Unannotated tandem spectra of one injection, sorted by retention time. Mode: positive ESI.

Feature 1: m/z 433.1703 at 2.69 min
98.9758 (13), 158.9966 (14), 191.0315 (24), 199.0277 (4), 219.0177 (5), 225.0794 (2), 249.0799 (5), 265.0679 (13), 267.0896 (3), 363.0897 (4), 365.1070 (3), 369.1212 (6), 387.1331 (9), 433.1681 (100)

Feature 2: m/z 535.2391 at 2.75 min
149.0596 (12), 159.0440 (22), 160.0474 (10), 177.0546 (40), 178.0579 (18), 179.0597 (11), 191.0702 (100), 192.0736 (52), 193.0755 (33), 195.0652 (44), 196.0685 (19), 197.0707 (14), 209.0805 (11), 535.2360 (30)

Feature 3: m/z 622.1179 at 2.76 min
177.0547 (22), 191.0704 (21), 195.0653 (17), 209.0807 (100), 209.9610 (7), 233.9813 (6), 235.9762 (11), 263.9712 (17), 275.9923 (41), 277.0006 (30), 307.9976 (33), 378.0245 (6), 396.0353 (9), 410.0294 (34)

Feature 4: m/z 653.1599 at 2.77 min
98.9758 (20), 158.9964 (33), 170.9974 (11), 185.0117 (20), 201.0064 (20), 219.0174 (66), 237.0267 (17), 261.0278 (100), 279.0383 (50), 321.0488 (38), 363.0615 (10), 385.0825 (10), 469.1004 (16), 607.1562 (24)

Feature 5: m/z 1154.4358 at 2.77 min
149.0597 (9), 177.0546 (23), 191.0702 (30), 195.0652 (14), 209.0807 (100)

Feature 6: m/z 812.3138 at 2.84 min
149.0596 (8), 177.0545 (29), 191.0701 (16), 195.0650 (14), 209.0807 (100)

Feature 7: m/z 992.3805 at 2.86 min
149.0596 (7), 177.0546 (21), 191.0702 (15), 195.0651 (12), 209.0807 (100)

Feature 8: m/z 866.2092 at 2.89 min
177.0547 (20), 191.0701 (36), 195.0660 (14), 209.0809 (100), 235.9763 (17), 263.9717 (29), 275.9935 (11), 294.0028 (20), 304.0048 (10), 307.9977 (72), 322.0144 (15), 340.0251 (10), 410.0287 (59), 520.0899 (9)

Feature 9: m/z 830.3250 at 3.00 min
149.0596 (4), 177.0545 (15), 195.0650 (11), 209.0807 (100)

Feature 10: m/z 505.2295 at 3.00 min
104.0200 (1), 163.0752 (3), 195.0646 (3), 209.0812 (1), 259.0779 (1), 299.1448 (1), 329.1569 (1), 363.0901 (1), 397.0386 (1), 443.1839 (1), 461.1988 (14), 461.2640 (1), 487.2141 (12), 505.2251 (100)

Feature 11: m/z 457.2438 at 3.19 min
95.0495 (1), 153.0908 (1), 203.0524 (22), 207.1352 (2), 209.1532 (2), 277.1770 (20), 279.1926 (1), 295.1875 (5), 457.2403 (100)

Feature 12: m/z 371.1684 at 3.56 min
133.1012 (8), 149.0597 (21), 159.0441 (4), 177.0546 (41), 191.0702 (24), 191.1427 (4), 195.0653 (8), 209.0807 (5), 271.0424 (5), 285.1307 (14), 327.1412 (100), 371.1683 (22)

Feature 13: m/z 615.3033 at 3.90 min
201.0369 (5), 203.0523 (5), 403.2108 (3), 405.2245 (16), 407.2419 (7), 421.2209 (3), 423.2344 (4), 435.2352 (7), 437.2509 (34), 439.2275 (2), 465.2473 (2), 483.1516 (5), 583.2750 (8), 615.2988 (100)

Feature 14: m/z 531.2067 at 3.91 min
127.0004 (3), 201.0370 (4), 203.0528 (5), 313.1617 (64), 351.2859 (9), 375.0891 (11), 377.0832 (13), 419.0757 (3), 427.1951 (3), 445.2021 (3), 487.2142 (23), 531.2135 (100)

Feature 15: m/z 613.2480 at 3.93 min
95.0857 (17), 105.0707 (14), 107.0853 (15), 203.0540 (12), 203.1801 (15), 204.1838 (12), 261.1821 (42), 405.2239 (26), 407.2400 (28), 419.2011 (26), 421.2187 (48), 435.2329 (21), 437.2121 (53), 613.2569 (100)

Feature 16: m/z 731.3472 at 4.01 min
81.0705 (7), 85.0288 (4), 91.0553 (4), 99.1106 (4), 109.1015 (9), 120.8867 (4), 165.0908 (4), 271.0600 (100), 279.0858 (9), 413.1779 (9), 469.2036 (15), 641.3148 (65), 713.3249 (5), 731.3505 (28)

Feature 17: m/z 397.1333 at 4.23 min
119.0857 (4), 131.0491 (6), 159.0439 (48), 175.0388 (5), 189.0545 (24), 190.0623 (13), 191.0701 (100), 215.0524 (8), 223.0939 (10), 365.1016 (8)

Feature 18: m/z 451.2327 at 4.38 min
95.0860 (4), 105.0701 (4), 107.0858 (4), 145.1011 (3), 147.1169 (4), 201.1642 (4), 203.1798 (3), 213.0372 (3), 229.0318 (61), 231.0473 (79), 243.1718 (4), 245.1878 (10), 261.1819 (10), 451.2300 (100)

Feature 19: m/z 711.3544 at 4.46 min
85.0289 (9), 93.0709 (10), 97.0288 (11), 119.0860 (10), 133.1015 (9), 242.1987 (8), 259.2053 (14), 260.2087 (9), 351.2489 (8), 352.2585 (13), 465.2093 (17), 487.2144 (15), 639.3004 (9), 711.3550 (100)

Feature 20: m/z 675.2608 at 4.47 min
93.0711 (2), 95.0862 (2), 241.1957 (3), 351.2552 (4), 497.1839 (16), 511.2010 (3), 555.1879 (3), 556.1982 (3), 557.2021 (3), 643.2423 (8), 644.2495 (9), 657.2574 (10), 660.2478 (3), 675.2557 (100)

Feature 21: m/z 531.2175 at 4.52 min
104.9926 (45), 116.9926 (5), 183.0261 (4), 185.0420 (75), 283.1649 (6), 405.2243 (100), 445.2164 (35), 487.2284 (6)

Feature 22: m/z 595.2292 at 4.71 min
81.0345 (5), 87.9080 (5), 203.0535 (4), 245.0630 (11), 287.0355 (5), 289.0526 (100), 289.0843 (7), 290.0556 (8), 291.0587 (10), 329.2445 (5), 595.2324 (16)

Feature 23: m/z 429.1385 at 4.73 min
159.0443 (7), 161.0601 (2), 175.0398 (2), 189.0544 (9), 190.0619 (9), 191.0704 (17), 217.0470 (12), 221.0805 (11), 249.0732 (4), 267.0836 (2), 347.0917 (3), 365.1010 (3), 397.1267 (4), 429.1363 (100)

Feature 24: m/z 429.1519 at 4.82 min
159.0439 (33), 161.0597 (7), 175.0389 (6), 189.0545 (32), 190.0624 (28), 191.0701 (100), 193.0856 (6), 217.0468 (9), 221.0806 (29), 299.1230 (4), 347.0904 (6), 365.1019 (21), 379.1168 (4), 397.1281 (28)

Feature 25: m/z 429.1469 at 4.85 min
159.0440 (34), 161.0592 (9), 175.0390 (6), 189.0545 (32), 190.0623 (37), 191.0701 (100), 193.0860 (5), 207.0654 (5), 217.0472 (17), 221.0807 (31), 249.0734 (6), 347.0911 (6), 365.1023 (19), 397.1277 (23)

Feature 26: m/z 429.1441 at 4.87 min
159.0439 (36), 161.0596 (10), 175.0388 (8), 189.0545 (32), 190.0621 (29), 191.0701 (100), 193.0855 (5), 217.0469 (21), 221.0807 (29), 249.0735 (7), 347.0913 (5), 365.1027 (20), 379.1191 (5), 397.1277 (27)

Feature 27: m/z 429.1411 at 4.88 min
131.0491 (4), 159.0442 (18), 161.0600 (4), 175.0392 (5), 189.0545 (18), 190.0626 (18), 191.0702 (60), 217.0468 (13), 221.0804 (19), 249.0734 (5), 365.1026 (13), 379.1180 (4), 397.1284 (18), 429.1364 (100)

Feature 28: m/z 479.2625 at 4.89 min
109.1016 (3), 195.0997 (9), 251.1252 (17), 307.1516 (14), 325.7341 (2), 338.1462 (2), 397.0206 (2), 433.2235 (3), 479.2614 (100)

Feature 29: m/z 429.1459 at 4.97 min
159.0439 (30), 161.0594 (8), 165.0916 (6), 175.0386 (5), 189.0545 (28), 190.0619 (23), 191.0701 (87), 207.0639 (5), 217.0464 (18), 221.0812 (24), 337.1047 (13), 365.0999 (59), 369.1290 (26), 397.1261 (100)

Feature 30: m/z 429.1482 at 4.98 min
159.0441 (12), 189.0541 (13), 190.0623 (11), 191.0703 (40), 217.0464 (9), 221.0803 (14), 337.1048 (15), 365.0996 (50), 369.1309 (29), 397.1257 (100)

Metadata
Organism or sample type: Stachytarpheta cayennensis
Mass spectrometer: Q Exactive
This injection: latitude and longitude as deposited: 21.63 N, 158.05 W; material: plant; method: C18 reverse phase, positive mode, Q Exactive; extract: methanol-water (4:1)
Study: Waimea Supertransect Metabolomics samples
